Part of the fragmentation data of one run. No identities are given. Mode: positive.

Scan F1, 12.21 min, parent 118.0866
{"mz": [94.9439, 118.0866], "intensity": [10, 100]}

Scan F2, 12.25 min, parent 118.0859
{"mz": [94.9451, 118.0849], "intensity": [5, 100]}

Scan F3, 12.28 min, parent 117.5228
{"mz": [76.9307, 85.0369, 92.9479], "intensity": [87, 100, 71]}

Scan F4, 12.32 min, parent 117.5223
{"mz": [75.9458, 76.9292, 93.9530, 94.9432, 107.9528], "intensity": [52, 100, 27, 71, 46]}

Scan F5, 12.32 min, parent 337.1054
{"mz": [80.9419, 82.9371, 151.1506, 184.8946, 217.1572, 228.9025, 274.8465, 278.1869, 282.8307, 290.8553, 290.8827, 293.8724, 308.8673, 311.0745, 312.7092, 313.8806, 320.9478, 333.8820, 335.0882, 335.1983, 337.1038], "intensity": [8, 6, 8, 8, 8, 10, 7, 7, 7, 8, 7, 7, 8, 5, 8, 8, 6, 10, 6, 7, 100]}

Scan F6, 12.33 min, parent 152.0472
{"mz": [93.0546, 107.0831, 109.0769, 122.0780, 123.0895, 125.0688, 125.0846, 126.0580, 133.9298, 137.0599, 152.0484], "intensity": [11, 6, 11, 6, 9, 4, 9, 9, 7, 8, 100]}

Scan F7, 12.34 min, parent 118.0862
{"mz": [94.9433, 118.0855], "intensity": [5, 100]}

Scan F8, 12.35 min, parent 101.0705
{"mz": [88.0046, 98.0059, 99.0048, 101.0706], "intensity": [3, 4, 4, 100]}

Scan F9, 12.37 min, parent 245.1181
{"mz": [90.9652, 107.0468, 107.9619, 131.0432, 147.0443, 162.9053, 177.0543, 187.0409, 189.0518, 190.0565, 191.0155, 191.0599, 200.0507, 201.0761, 204.1167, 220.9112, 229.0896, 233.8858, 233.9059, 243.0990, 243.2858, 245.1201], "intensity": [5, 7, 6, 5, 5, 14, 5, 9, 34, 7, 7, 10, 7, 6, 5, 6, 6, 6, 8, 5, 5, 100]}

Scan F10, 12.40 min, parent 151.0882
{"mz": [95.0874, 109.0741, 110.0834, 111.0140, 112.0676, 122.0818, 123.0914, 149.0297, 151.0862], "intensity": [27, 23, 30, 22, 30, 19, 22, 42, 100]}

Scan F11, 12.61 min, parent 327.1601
{"mz": [82.0156, 90.9764, 155.0845, 158.9657, 190.9062, 233.9015, 235.8799, 238.8819, 239.0985, 240.8681, 256.8899, 261.8930, 263.8928, 264.8885, 271.1003, 279.9067, 281.9060, 285.1145, 286.9057, 297.1093, 303.9218, 327.1614], "intensity": [13, 17, 12, 35, 12, 18, 13, 22, 17, 13, 15, 62, 17, 12, 13, 100, 27, 14, 20, 12, 13, 97]}

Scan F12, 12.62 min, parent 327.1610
{"mz": [90.9766, 158.9652, 192.8660, 215.0737, 215.8892, 217.9001, 228.8966, 233.9027, 239.0726, 240.8842, 243.8871, 254.0862, 259.0703, 261.8926, 262.8962, 263.8862, 271.0948, 279.9025, 281.9020, 284.9173, 285.1127, 327.1612], "intensity": [13, 29, 16, 12, 16, 11, 25, 20, 16, 13, 17, 12, 11, 60, 14, 40, 29, 47, 12, 16, 13, 100]}

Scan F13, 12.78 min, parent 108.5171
{"mz": [86.5033, 90.5095, 108.5201], "intensity": [77, 69, 100]}

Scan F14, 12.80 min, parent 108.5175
{"mz": [88.0054, 98.0112, 106.0132], "intensity": [96, 56, 100]}

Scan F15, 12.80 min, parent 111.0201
{"mz": [78.9985, 88.0029, 88.9992, 97.0093, 98.0072, 100.0135, 101.0109, 105.9759, 106.0150, 107.0153, 108.9812, 109.0192, 109.1024, 111.0189], "intensity": [9, 35, 7, 100, 19, 16, 10, 3, 62, 5, 2, 34, 3, 16]}

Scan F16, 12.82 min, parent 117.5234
{"mz": [94.9419, 100.8751], "intensity": [95, 100]}

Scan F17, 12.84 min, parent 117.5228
{"mz": [76.9313, 94.9429, 102.9608, 114.9576], "intensity": [87, 77, 100, 77]}

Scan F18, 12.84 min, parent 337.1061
{"mz": [80.9505, 126.0642, 138.0078, 158.9623, 172.9793, 182.9198, 186.0874, 203.0739, 230.0871, 235.8663, 270.8549, 294.9389, 298.3242, 311.8464, 322.1526, 325.6618, 334.9045, 335.1579, 337.1050], "intensity": [10, 9, 6, 10, 6, 6, 7, 8, 8, 6, 6, 6, 6, 5, 7, 9, 6, 7, 100]}

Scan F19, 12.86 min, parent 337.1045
{"mz": [83.0872, 85.0557, 125.0251, 167.0883, 225.0464, 233.8987, 243.8900, 253.8376, 288.8770, 304.0412, 305.9668, 335.2145, 337.1051], "intensity": [6, 8, 9, 12, 6, 6, 6, 7, 7, 7, 9, 9, 100]}

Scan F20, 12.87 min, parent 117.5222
{"mz": [94.9384], "intensity": [100]}

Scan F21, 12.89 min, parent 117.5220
{"mz": [94.9445, 113.9558], "intensity": [100, 39]}

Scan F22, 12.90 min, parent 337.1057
{"mz": [82.9306, 97.0990, 110.0711, 121.1043, 158.9611, 167.0388, 182.0091, 190.8949, 199.9900, 203.1788, 227.0540, 230.9307, 234.9921, 247.1232, 253.0628, 257.0834, 296.8777, 315.7372, 335.1296, 335.2405, 337.1028], "intensity": [6, 5, 6, 7, 12, 5, 5, 11, 4, 5, 7, 10, 4, 7, 4, 3, 4, 7, 3, 3, 100]}

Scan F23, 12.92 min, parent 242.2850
{"mz": [107.9677, 109.1001, 124.9620, 131.0523, 168.0584, 171.0438, 173.0591, 174.9908, 175.0358, 189.0538, 200.1153, 201.1043, 202.0540, 210.0716, 210.8542, 213.0495, 218.0333, 227.0719, 229.0880, 238.8727, 238.9079, 242.2877], "intensity": [11, 12, 11, 12, 15, 10, 11, 10, 11, 52, 16, 11, 11, 10, 13, 10, 21, 19, 18, 14, 12, 100]}

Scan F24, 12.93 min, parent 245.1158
{"mz": [80.9470, 85.0978, 107.9653, 124.0880, 131.0516, 147.0464, 159.9895, 162.9090, 164.1210, 169.0692, 174.1042, 184.8891, 187.0488, 189.0607, 190.0625, 201.0880, 208.1753, 215.0674, 228.8992, 229.0903, 238.8812, 245.1150], "intensity": [11, 12, 10, 35, 17, 10, 9, 8, 7, 8, 9, 8, 7, 21, 13, 6, 7, 9, 12, 17, 21, 100]}

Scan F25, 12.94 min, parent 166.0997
{"mz": [84.0430, 84.9575, 85.0404, 95.0584, 107.0585, 115.9561, 120.9837, 123.0905, 124.0860, 125.0849, 125.1097, 125.9879, 138.0999, 147.0900, 148.0859, 149.0730, 166.1002], "intensity": [11, 9, 13, 9, 4, 11, 17, 20, 48, 27, 13, 15, 7, 10, 26, 25, 100]}

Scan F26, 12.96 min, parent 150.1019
{"mz": [80.0495, 82.9432, 83.0586, 111.0883, 133.0723, 134.0730, 150.1019], "intensity": [11, 11, 7, 10, 19, 10, 100]}

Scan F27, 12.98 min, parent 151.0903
{"mz": [83.0593, 109.0745, 110.0850, 132.1018, 135.0514, 135.0729, 151.0878], "intensity": [11, 7, 20, 9, 7, 9, 100]}

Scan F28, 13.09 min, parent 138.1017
{"mz": [80.9482, 96.0820, 109.0605, 120.0458, 121.0738, 138.1029], "intensity": [20, 15, 10, 9, 9, 100]}

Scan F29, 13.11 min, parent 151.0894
{"mz": [98.0723, 110.0842, 123.0902, 132.0955, 133.0779, 134.0842, 135.0465, 151.0932], "intensity": [16, 12, 18, 14, 19, 11, 13, 100]}

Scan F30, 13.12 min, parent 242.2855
{"mz": [97.1004, 115.9646, 118.9705, 131.0483, 133.0644, 141.9823, 145.0771, 154.0767, 154.1072, 155.0575, 155.0827, 172.0799, 181.0638, 184.8798, 187.0580, 188.0734, 189.0615, 190.0674, 201.1232, 230.8734, 238.8750, 242.2873], "intensity": [14, 22, 11, 10, 9, 10, 13, 10, 12, 11, 19, 11, 9, 13, 17, 11, 15, 12, 15, 20, 10, 100]}

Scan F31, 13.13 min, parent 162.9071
{"mz": [81.0696, 115.9652, 117.9583, 118.9694, 119.9787, 122.0700, 123.0689, 136.0831, 147.0861, 148.0829, 162.9063], "intensity": [52, 43, 38, 100, 76, 76, 88, 55, 100, 45, 48]}

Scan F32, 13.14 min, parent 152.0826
{"mz": [109.0685, 110.0323, 111.0617, 111.0931, 115.9476, 124.0898, 134.0689, 136.0882, 152.0787], "intensity": [12, 13, 27, 11, 14, 26, 13, 15, 100]}

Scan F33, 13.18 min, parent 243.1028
{"mz": [81.0716, 107.9660, 108.9887, 130.0426, 131.0492, 133.0585, 133.9784, 134.0612, 145.0667, 155.0836, 156.0889, 163.0015, 185.9803, 187.0716, 188.0447, 189.0544, 200.0382, 203.1301, 211.0768, 215.1299, 228.8910, 243.1044], "intensity": [14, 9, 19, 10, 19, 9, 11, 10, 13, 10, 10, 12, 14, 10, 9, 51, 8, 10, 13, 14, 10, 100]}

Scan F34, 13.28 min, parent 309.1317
{"mz": [82.9406, 90.9762, 140.0712, 140.8888, 184.8861, 210.9226, 226.1672, 238.9093, 243.9192, 265.9221, 267.0494, 268.2957, 279.1221, 291.1243, 300.2029, 300.3568, 307.1904, 307.2288, 309.1284], "intensity": [10, 32, 8, 17, 5, 9, 8, 11, 12, 7, 11, 9, 8, 8, 6, 5, 22, 8, 100]}

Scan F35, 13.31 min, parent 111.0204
{"mz": [78.9989, 84.0421, 88.0037, 89.0030, 97.0086, 98.0077, 100.0086, 101.0125, 106.0158, 108.0116, 109.0206, 111.0210], "intensity": [6, 4, 8, 5, 100, 22, 5, 7, 43, 7, 12, 16]}

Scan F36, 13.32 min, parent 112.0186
{"mz": [83.0604, 88.0050, 88.9998, 90.0007, 96.9248, 97.0092, 97.0686, 98.0074, 100.0092, 101.0111, 103.0554, 106.0143, 107.0130, 108.0166, 109.0015, 109.0193, 109.8490, 110.0094, 110.0564], "intensity": [4, 31, 14, 3, 4, 100, 6, 40, 4, 3, 3, 50, 11, 3, 4, 24, 2, 4, 3]}

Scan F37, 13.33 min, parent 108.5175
{"mz": [77.4954, 86.5070, 98.5091, 99.5140, 108.5171], "intensity": [74, 64, 100, 49, 56]}

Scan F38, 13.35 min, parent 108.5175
{"mz": [98.0109, 108.5188], "intensity": [55, 100]}

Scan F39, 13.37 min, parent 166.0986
{"mz": [83.0608, 115.9634, 120.9641, 122.0386, 124.0608, 124.0860, 125.0867, 148.0850, 148.9508, 166.1006], "intensity": [21, 7, 16, 8, 11, 66, 9, 8, 10, 100]}

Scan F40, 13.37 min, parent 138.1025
{"mz": [116.9709, 138.1026], "intensity": [6, 100]}

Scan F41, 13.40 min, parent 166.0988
{"mz": [83.0592, 96.0792, 108.0430, 121.0617, 123.0878, 123.8561, 124.0855, 125.0816, 138.0985, 150.0949, 151.0560, 166.0976], "intensity": [6, 8, 5, 9, 8, 5, 35, 20, 17, 6, 6, 100]}

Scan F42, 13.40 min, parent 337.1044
{"mz": [167.9275, 188.1192, 189.1631, 190.9017, 206.9204, 225.0656, 251.1291, 252.9724, 292.8834, 316.8748, 331.0305, 331.8833, 335.2156, 335.2821, 337.1067], "intensity": [9, 7, 11, 10, 8, 6, 11, 9, 7, 9, 7, 10, 5, 7, 100]}

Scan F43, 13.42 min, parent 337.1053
{"mz": [80.9491, 82.9438, 84.0904, 85.1018, 167.9268, 190.9088, 200.8626, 201.8659, 234.0696, 268.9518, 276.0246, 296.3275, 303.2999, 335.1137, 337.1058], "intensity": [3, 3, 7, 5, 7, 4, 4, 3, 2, 3, 4, 5, 4, 3, 100]}

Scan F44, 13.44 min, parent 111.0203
{"mz": [79.0622, 83.0585, 88.0036, 89.0016, 92.9474, 94.0636, 95.9044, 97.0093, 98.0068, 99.0655, 100.9913, 106.0146, 107.0152, 109.0179, 111.0222], "intensity": [2, 7, 12, 11, 4, 6, 5, 100, 27, 6, 7, 89, 10, 32, 8]}

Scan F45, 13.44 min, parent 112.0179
{"mz": [78.9971, 83.9981, 84.0604, 88.0067, 89.0014, 97.0101, 98.0071, 99.0079, 100.0143, 101.0122, 106.0155, 107.0155, 109.0193, 110.0160], "intensity": [7, 5, 3, 36, 8, 100, 23, 4, 6, 11, 49, 17, 29, 22]}

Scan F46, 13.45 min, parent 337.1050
{"mz": [82.9450, 199.8703, 201.1121, 204.8884, 245.2265, 268.2615, 288.8882, 321.3319, 335.0875, 335.1372, 335.1870, 335.2282, 337.1054], "intensity": [5, 9, 3, 5, 4, 4, 7, 10, 6, 13, 6, 8, 100]}

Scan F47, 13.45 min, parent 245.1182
{"mz": [86.9909, 90.9789, 115.9628, 117.9939, 124.0900, 131.0517, 132.0527, 135.0953, 136.0858, 150.0685, 155.0862, 160.0839, 161.9761, 165.0836, 187.0416, 188.0694, 197.9924, 216.0681, 221.0104, 227.0977, 229.0569, 245.1198], "intensity": [12, 9, 9, 7, 13, 16, 8, 7, 8, 6, 7, 11, 14, 9, 15, 14, 7, 8, 7, 13, 7, 100]}

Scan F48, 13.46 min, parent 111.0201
{"mz": [88.0026, 88.9857, 89.0029, 91.0036, 97.0093, 98.0054, 99.0049, 100.0147, 101.0099, 102.9882, 106.0144, 107.0107, 109.0174, 109.0637, 111.0196], "intensity": [32, 6, 7, 4, 100, 23, 9, 15, 6, 7, 76, 25, 16, 6, 48]}

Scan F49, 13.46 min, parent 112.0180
{"mz": [79.9957, 83.0589, 88.0043, 89.0017, 96.0438, 97.0102, 97.1261, 98.0071, 99.0100, 100.0158, 100.0879, 101.0077, 106.0155, 107.0147, 109.0217, 110.0136, 110.0409, 112.0148], "intensity": [6, 6, 40, 10, 3, 100, 4, 21, 9, 5, 2, 6, 55, 10, 31, 8, 3, 9]}

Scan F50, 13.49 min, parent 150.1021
{"mz": [80.9477, 90.9578, 133.9316, 150.0990], "intensity": [11, 8, 6, 100]}

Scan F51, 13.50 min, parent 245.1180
{"mz": [90.9768, 107.9684, 116.9746, 118.9720, 124.0869, 128.0608, 134.0673, 143.9942, 163.0921, 174.0041, 184.0885, 187.0364, 189.0531, 199.0905, 200.0467, 217.1783, 220.8865, 221.0043, 229.0851, 235.8924, 243.0958, 245.1171], "intensity": [7, 11, 10, 10, 9, 9, 14, 9, 7, 8, 8, 10, 25, 13, 8, 15, 15, 9, 7, 11, 10, 100]}

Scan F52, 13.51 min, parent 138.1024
{"mz": [79.0542, 95.0700, 97.0746, 111.0929, 116.9732, 122.0944, 123.0837, 138.1040], "intensity": [6, 5, 10, 6, 8, 6, 7, 100]}

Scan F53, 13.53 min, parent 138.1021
{"mz": [80.9440, 97.0785, 98.0575, 98.0786, 114.0879, 115.9621, 116.9730, 138.1028], "intensity": [5, 6, 8, 9, 5, 5, 18, 100]}

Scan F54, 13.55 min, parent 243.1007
{"mz": [127.0522, 132.0601, 133.9576, 173.0583, 174.0673, 183.0744, 184.8925, 186.1500, 189.0561, 201.0930, 202.1082, 213.0551, 215.0944, 216.1306, 217.1351, 219.0347, 221.0882, 221.9233, 228.8912, 238.9190], "intensity": [26, 14, 24, 24, 51, 26, 19, 37, 100, 26, 23, 36, 73, 27, 15, 27, 22, 28, 19, 24]}

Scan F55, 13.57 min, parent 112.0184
{"mz": [88.0057, 89.0022, 97.0090, 98.0073, 98.8964, 99.0055, 99.0759, 99.9897, 100.0135, 101.0097, 105.9149, 106.0141, 107.0134, 109.0179, 112.0147], "intensity": [33, 10, 100, 57, 3, 7, 2, 4, 9, 7, 3, 54, 8, 13, 4]}

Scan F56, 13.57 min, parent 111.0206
{"mz": [76.8714, 78.9984, 88.0047, 89.0032, 97.0089, 98.0080, 100.0085, 106.0159, 106.1373, 107.0178], "intensity": [15, 14, 89, 29, 100, 77, 13, 80, 9, 18]}

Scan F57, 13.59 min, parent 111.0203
{"mz": [75.9320, 78.9970, 88.0036, 89.0049, 97.0093, 98.0098, 98.9999, 101.0057, 101.9338, 106.0150, 107.0110, 109.0207, 111.0199], "intensity": [8, 9, 35, 12, 100, 39, 10, 8, 7, 81, 19, 33, 36]}

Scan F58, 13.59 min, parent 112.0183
{"mz": [83.9976, 88.0038, 89.0021, 94.0407, 97.0102, 97.1179, 98.0075, 102.9538, 106.0145, 107.0121, 108.9994, 109.0180], "intensity": [5, 44, 25, 9, 100, 5, 45, 7, 43, 35, 6, 40]}

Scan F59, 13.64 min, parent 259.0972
{"mz": [80.9460, 90.9762, 159.0540, 162.0178, 173.0582, 174.0609, 176.1151, 177.0545, 189.0565, 189.0900, 204.0765, 205.0504, 210.8887, 215.0336, 217.0387, 229.0509, 241.0864, 243.0299, 243.0692, 244.0715, 245.0746, 259.0979], "intensity": [3, 18, 3, 3, 5, 3, 4, 9, 7, 3, 3, 10, 3, 3, 5, 4, 4, 3, 9, 3, 3, 100]}

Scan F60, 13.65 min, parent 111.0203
{"mz": [83.0665, 88.0047, 89.8702, 94.9487, 97.0095, 97.9048, 98.0084, 100.0135, 106.0165, 107.0158, 108.9560, 109.0181, 111.0228], "intensity": [9, 34, 3, 8, 100, 7, 18, 9, 17, 6, 3, 14, 14]}

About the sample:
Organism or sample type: Citrus sinensis
Instrument: maXis 4G
Study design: Citrus trees in groves affected by huanglongbing (HLB, citrus greening) were sampled for leaves, roots and budwood, and extracted with ethanol for untargeted metabolomics. The design compares tissues and disease ratings across rootstocks, scions and groves.
Preparation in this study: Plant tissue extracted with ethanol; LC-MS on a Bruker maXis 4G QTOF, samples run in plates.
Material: Roots
Strain: Parson Brown
Genotype: rootstock: Sour Orange
Health: Survivor
Hlb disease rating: 2
Data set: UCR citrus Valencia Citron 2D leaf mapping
